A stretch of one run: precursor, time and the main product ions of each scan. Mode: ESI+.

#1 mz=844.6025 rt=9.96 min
117.096   25.2, 175.136   19.4, 389.252   25.8, 447.294   32.0, 505.336   29.2, 563.381   31.7, 621.422   33.8, 679.462   22.5,
737.502   23.3, 790.194   44.3, 790.528   50.3, 790.862   37.4, 791.200   20.2, 841.584   45.1, 841.919   61.5, 842.249   83.8,
842.583   100.0, 842.913   63.4

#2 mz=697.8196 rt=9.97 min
87.049   22.6, 99.085   42.1, 115.080   22.3, 117.096   47.3, 133.091   36.0, 157.126   35.1, 175.137   42.4, 177.116   20.9,
233.180   26.7, 389.253   27.2, 447.296   25.4, 505.333   21.2, 621.423   21.2, 679.459   20.7, 695.471   34.1, 695.722   26.7,
695.967   59.0, 696.218   100.0

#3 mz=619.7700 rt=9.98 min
87.050   41.9, 99.084   38.7, 108.090   52.2, 115.080   39.1, 117.096   96.4, 137.112   33.4, 157.126   51.1, 175.137   62.8,
233.179   36.4, 389.255   60.1, 424.274   37.2, 447.296   86.4, 463.287   34.9, 477.994   43.0, 505.336   76.8, 540.007   100.0,
558.018   46.0, 563.378   46.7

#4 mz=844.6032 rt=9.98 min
117.095   25.0, 175.136   21.9, 389.253   24.4, 447.294   25.4, 505.336   21.6, 563.377   27.0, 621.417   26.2, 679.461   26.8,
737.501   19.9, 790.195   50.7, 790.525   57.2, 790.868   41.7, 795.547   22.4, 841.585   48.6, 841.915   77.6, 842.250   100.0,
842.583   94.9, 842.911   47.6

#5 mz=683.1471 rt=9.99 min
87.049   60.0, 89.065   41.7, 108.091   43.2, 115.080   51.0, 117.095   100.0, 133.091   65.9, 157.126   73.3, 175.137   100.0,
233.177   40.7, 389.253   47.0, 405.248   37.8, 419.265   38.9, 505.334   45.2, 651.436   37.7, 679.451   77.4, 679.699   66.1,
679.946   64.3, 681.439   40.6

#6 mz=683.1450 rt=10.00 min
87.048   60.9, 99.086   67.4, 108.090   73.9, 115.080   61.1, 117.095   100.0, 133.091   47.8, 157.126   71.4, 175.137   99.8,
233.177   43.3, 405.249   47.6, 446.287   47.2, 447.294   72.4, 505.334   60.4, 621.416   43.7, 679.451   95.3, 679.693   52.5,
679.943   44.7, 680.456   58.6

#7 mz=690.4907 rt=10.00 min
117.096   100.0, 133.090   47.5, 157.126   63.6, 175.137   79.6, 177.116   54.5, 233.178   47.1, 389.254   72.6, 396.244   51.3,
425.263   63.2, 447.293   77.7, 454.283   59.7, 505.335   57.6, 634.092   61.9, 634.430   49.6, 634.768   52.1, 687.786   64.4,
688.119   51.5, 688.453   70.4

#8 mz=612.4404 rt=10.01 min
117.095   83.3, 175.137   50.0, 361.220   52.0, 366.233   39.5, 380.246   50.0, 389.254   72.9, 395.252   56.6, 419.265   72.0,
424.275   100.0, 438.290   52.4, 447.293   80.3, 453.295   66.3, 482.317   43.5, 505.339   47.0, 609.402   62.6, 609.650   57.2,
609.899   43.5, 610.152   36.0

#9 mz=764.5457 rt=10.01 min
117.096   5.0, 175.137   4.1, 409.270   3.3, 438.291   6.9, 467.311   3.9, 467.812   3.2, 496.330   4.3, 525.354   4.3,
712.143   9.9, 712.477   9.9, 712.815   7.3, 737.502   3.6, 760.841   59.1, 761.176   100.0, 761.510   81.6, 761.845   40.2,
762.179   17.6, 762.515   6.3

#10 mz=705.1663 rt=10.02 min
117.095   34.8, 133.090   23.9, 175.137   28.7, 349.186   30.0, 389.246   46.4, 407.225   23.1, 418.258   32.8, 447.287   57.3,
476.298   31.9, 505.330   40.9, 563.370   40.3, 621.413   30.5, 682.792   99.9, 683.127   100.0, 683.461   64.5, 683.794   23.5,
697.435   22.7, 702.128   25.3

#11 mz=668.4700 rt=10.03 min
87.048   52.4, 108.091   56.3, 115.079   57.1, 117.095   100.0, 133.089   34.5, 157.126   68.0, 175.137   85.7, 233.180   48.5,
389.250   29.8, 405.247   29.7, 419.263   42.2, 447.293   42.5, 477.300   30.0, 493.299   32.6, 551.343   32.8, 651.426   35.1,
665.435   44.8, 666.456   29.4

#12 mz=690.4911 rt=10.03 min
117.096   100.0, 157.126   47.9, 175.137   84.9, 305.160   53.2, 363.202   48.3, 389.252   63.0, 396.243   52.1, 409.266   46.2,
425.264   61.0, 447.295   83.5, 454.285   55.3, 483.307   67.0, 505.340   55.1, 512.324   49.1, 668.119   70.0, 668.451   68.1,
668.788   46.4, 688.122   48.4

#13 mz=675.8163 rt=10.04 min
117.096   41.6, 133.090   20.9, 157.126   21.2, 175.138   28.1, 233.178   17.9, 377.216   18.6, 389.252   32.5, 403.250   19.5,
432.271   25.5, 433.279   21.2, 447.294   28.1, 461.292   23.2, 490.317   19.4, 621.416   19.2, 672.775   20.7, 673.447   27.4,
673.955   100.0, 674.205   99.6

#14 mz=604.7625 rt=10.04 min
87.049   56.1, 99.086   31.3, 108.091   76.5, 117.095   90.5, 137.114   26.3, 157.125   52.0, 166.131   40.1, 175.137   71.6,
233.177   38.8, 361.221   26.9, 389.251   63.9, 419.265   42.3, 431.282   27.2, 447.295   100.0, 505.338   56.2, 535.341   25.9,
549.359   26.5, 563.379   66.7

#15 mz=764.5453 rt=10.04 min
117.096   2.4, 409.273   2.3, 438.289   2.4, 467.313   3.1, 496.334   3.0, 525.353   2.2, 679.463   2.1, 712.140   3.3,
712.477   3.5, 712.809   2.4, 760.842   60.1, 761.176   100.0, 761.511   82.9, 761.845   40.8, 762.180   17.1, 762.511   6.6,
762.842   2.9

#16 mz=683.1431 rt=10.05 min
87.049   43.6, 115.081   49.5, 117.095   88.4, 157.125   47.6, 175.136   67.5, 313.201   39.4, 389.252   74.8, 403.251   38.9,
409.268   39.5, 432.271   57.6, 447.294   100.0, 490.314   46.2, 505.337   79.1, 563.377   52.6, 621.417   65.4, 667.425   44.9,
679.459   83.8, 680.461   45.8

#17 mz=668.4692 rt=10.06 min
87.050   32.9, 89.065   31.6, 99.084   34.4, 108.091   65.4, 115.079   45.6, 117.095   100.0, 133.090   30.1, 157.126   55.1,
175.137   76.1, 186.129   30.3, 233.177   36.2, 389.253   56.6, 447.293   63.2, 505.334   45.2, 563.376   48.3, 621.421   49.8,
665.441   36.4, 666.451   40.4

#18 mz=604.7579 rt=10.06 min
99.086   47.4, 108.091   44.7, 117.095   100.0, 137.112   48.3, 175.137   73.9, 233.175   65.1, 389.254   95.9, 433.281   46.3,
447.293   89.8, 489.334   38.1, 491.316   40.5, 505.332   81.3, 563.379   56.5

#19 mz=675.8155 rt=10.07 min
115.079   24.1, 117.095   48.6, 175.137   28.2, 374.230   28.2, 377.217   26.3, 380.249   24.4, 389.253   31.2, 403.254   35.0,
432.273   33.2, 438.290   33.1, 447.295   47.6, 461.294   30.5, 490.315   32.4, 505.336   27.9, 563.374   23.1, 673.453   29.9,
673.955   78.4, 674.206   100.0

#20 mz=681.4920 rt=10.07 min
117.095   35.3, 157.127   17.5, 175.137   18.3, 380.245   15.7, 389.254   22.0, 447.293   28.3, 461.293   15.5, 490.314   16.1,
505.334   23.9, 563.377   20.0, 621.418   23.6, 677.782   74.3, 678.118   100.0, 678.451   92.1, 678.787   37.0, 679.120   17.4,
679.196   18.8, 679.457   43.2

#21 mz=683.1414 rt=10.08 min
99.086   40.0, 117.096   100.0, 175.137   40.9, 186.128   38.4, 377.214   37.2, 380.246   43.3, 389.253   66.7, 409.269   41.3,
432.273   42.7, 438.287   39.1, 447.294   79.5, 461.293   41.6, 490.312   41.2, 505.331   61.5, 563.377   62.1, 621.418   65.6,
667.424   42.5, 679.458   71.4

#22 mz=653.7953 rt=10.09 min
87.049   45.4, 99.085   49.1, 108.091   70.1, 115.080   39.5, 117.096   100.0, 157.126   65.6, 175.137   86.2, 233.177   42.2,
389.250   45.2, 391.232   42.5, 447.293   67.8, 449.273   31.1, 463.288   35.3, 505.333   48.4, 563.376   30.4, 621.419   41.2,
651.941   30.3, 652.195   45.6

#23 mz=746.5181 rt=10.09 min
87.050   35.9, 99.086   38.1, 108.090   37.8, 115.080   60.2, 117.096   100.0, 157.126   53.3, 175.136   79.8, 233.178   41.6,
447.288   38.9, 621.418   26.8, 668.452   32.1, 679.463   29.1, 731.496   36.9, 731.829   27.8, 743.001   27.8, 743.487   38.5,
743.756   45.4, 744.006   58.1

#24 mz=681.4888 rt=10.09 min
117.095   12.5, 175.137   9.4, 313.200   8.4, 389.254   13.5, 409.270   9.5, 435.260   9.0, 447.295   13.8, 461.293   9.4,
505.333   13.8, 519.333   8.0, 563.378   12.3, 621.422   9.9, 677.780   59.4, 678.117   100.0, 678.452   69.8, 678.787   27.1,
679.118   11.6, 679.458   28.0

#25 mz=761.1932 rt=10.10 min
99.085   48.1, 117.096   65.6, 175.137   46.6, 380.248   58.5, 389.252   51.7, 409.270   81.5, 438.292   87.0, 438.791   74.6,
447.292   83.2, 467.311   100.0, 467.813   61.3, 496.331   87.3, 496.834   51.7, 505.335   51.4, 525.352   59.8, 525.856   55.6,
563.378   49.3, 621.417   47.2

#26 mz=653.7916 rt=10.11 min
87.050   55.7, 99.085   41.3, 108.091   65.0, 115.080   50.5, 117.096   100.0, 133.091   39.4, 157.127   59.4, 175.137   77.7,
233.178   51.6, 389.255   62.6, 391.231   38.9, 447.296   69.0, 475.306   37.6, 504.333   40.3, 505.336   70.4, 563.380   69.9,
621.419   51.9, 652.191   53.8

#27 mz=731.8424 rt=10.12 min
87.049   38.6, 89.064   33.7, 99.085   33.2, 115.080   54.1, 117.096   100.0, 133.092   39.6, 157.125   48.3, 175.137   80.2,
177.117   44.7, 233.179   43.9, 419.264   39.0, 424.274   39.7, 446.285   39.3, 447.289   47.2, 461.288   36.0, 651.427   50.1,
677.448   41.2, 712.478   39.8

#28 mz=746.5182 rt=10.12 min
99.085   31.4, 108.089   31.0, 115.080   40.2, 117.095   100.0, 133.090   35.4, 157.127   32.4, 175.137   52.0, 186.130   32.7,
233.178   31.1, 505.333   47.4, 563.374   38.6, 621.418   31.9, 679.453   30.0, 731.487   34.5, 737.504   34.6, 743.495   37.8,
743.751   35.2, 744.004   39.1

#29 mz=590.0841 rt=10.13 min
87.050   27.3, 108.091   32.7, 115.080   23.8, 117.095   70.0, 157.109   28.1, 157.125   30.3, 175.137   35.7, 233.181   22.6,
331.210   23.7, 389.255   51.1, 438.286   23.0, 447.296   79.0, 448.303   24.2, 505.336   60.9, 506.329   23.6, 563.374   41.1,
587.549   100.0, 588.550   38.8

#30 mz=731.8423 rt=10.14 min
87.049   38.4, 89.066   47.4, 99.085   64.3, 115.080   45.5, 117.096   100.0, 133.091   41.8, 157.127   57.5, 175.138   60.0,
177.116   31.8, 349.184   30.3, 389.247   37.8, 403.252   36.6, 447.292   39.0, 483.307   33.0, 505.330   50.6, 563.371   46.6,
679.458   34.9, 697.441   33.4

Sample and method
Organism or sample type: Mus musculus
MS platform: impact
Latitude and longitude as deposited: 32.84 N, 117.26 W
Health: Chagas disease (infected)
Extract: 50% methanol
Treatment: Trypanosoma cruzi infection (CL+Luc)
Time: day 24 post-infection
Infection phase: post
Material: feces
Method: LC-MS C18 positive ESI, maXis Impact
